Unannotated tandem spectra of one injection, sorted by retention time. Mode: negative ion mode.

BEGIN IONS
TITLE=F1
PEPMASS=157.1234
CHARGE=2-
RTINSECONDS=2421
157.1235 100
139.0766 10
113.0973 8
97.0658 8
59.0132 4
75.0084 3
113.0608 3
95.0503 2
125.5188 2
126.2446 2
75.5453 2
135.9073 2
69.8048 2
124.7078 2
END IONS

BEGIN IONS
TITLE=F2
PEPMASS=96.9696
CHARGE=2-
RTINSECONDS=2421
78.9588 100
96.9696 17
END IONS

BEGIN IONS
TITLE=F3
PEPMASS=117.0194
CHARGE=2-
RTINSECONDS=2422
73.0291 100
117.0194 26
99.0088 10
END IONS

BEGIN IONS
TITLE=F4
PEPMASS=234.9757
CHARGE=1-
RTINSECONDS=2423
59.0133 100
131.9728 8
175.9628 6
END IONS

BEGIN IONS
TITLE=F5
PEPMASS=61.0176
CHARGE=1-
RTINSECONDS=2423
61.0176 100
60.9881 9
60.9926 4
END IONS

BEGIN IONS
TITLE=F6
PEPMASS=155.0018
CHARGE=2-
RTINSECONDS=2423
59.0132 100
113.0610 94
137.0607 89
172.9581 87
111.0815 77
72.9927 74
173.3791 51
163.7696 51
105.5753 44
100.7218 43
139.3033 42
98.7668 42
65.9876 39
82.4333 39
END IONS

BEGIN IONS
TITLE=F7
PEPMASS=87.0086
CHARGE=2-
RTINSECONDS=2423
87.0087 100
91.6323 15
84.2435 14
65.6662 13
76.5942 13
69.1657 13
78.9794 12
92.8429 12
77.7931 11
79.2386 11
54.3808 11
56.0964 10
55.9006 10
END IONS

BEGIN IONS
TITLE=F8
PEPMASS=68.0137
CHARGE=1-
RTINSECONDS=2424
68.0137 100
50.0030 54
END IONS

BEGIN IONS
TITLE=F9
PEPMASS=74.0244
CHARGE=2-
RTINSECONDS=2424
74.0244 100
57.9929 62
58.0054 11
71.8230 5
82.1717 4
78.2837 4
78.6726 4
77.1645 4
54.1938 4
66.3937 4
50.3966 4
END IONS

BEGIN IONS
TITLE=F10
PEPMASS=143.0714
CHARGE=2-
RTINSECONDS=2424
143.0714 100
59.0132 36
125.0610 32
99.0816 30
83.0500 24
57.0339 21
73.0292 9
61.0175 6
97.0660 6
91.0956 5
111.4729 5
123.4414 5
121.5222 5
95.4362 5
END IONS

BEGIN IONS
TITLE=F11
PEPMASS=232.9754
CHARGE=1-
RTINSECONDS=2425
59.0133 100
188.9858 7
END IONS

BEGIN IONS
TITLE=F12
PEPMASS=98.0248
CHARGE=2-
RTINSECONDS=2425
98.0248 100
91.6320 1
63.8969 1
69.8643 1
68.4348 1
111.8159 1
52.0701 1
59.2201 1
55.8810 1
85.4638 1
END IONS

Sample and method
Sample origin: Mus musculus
Instrument: Thermo Exactive Plus Orbitrap
Preparation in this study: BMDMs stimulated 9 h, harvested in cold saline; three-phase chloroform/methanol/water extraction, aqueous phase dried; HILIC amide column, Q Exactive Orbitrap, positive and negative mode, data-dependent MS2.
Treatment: LPS
Genotype: wild type
Material: bone marrow-derived macrophages
Time: 9 h
Method: HILIC, negative mode
Study: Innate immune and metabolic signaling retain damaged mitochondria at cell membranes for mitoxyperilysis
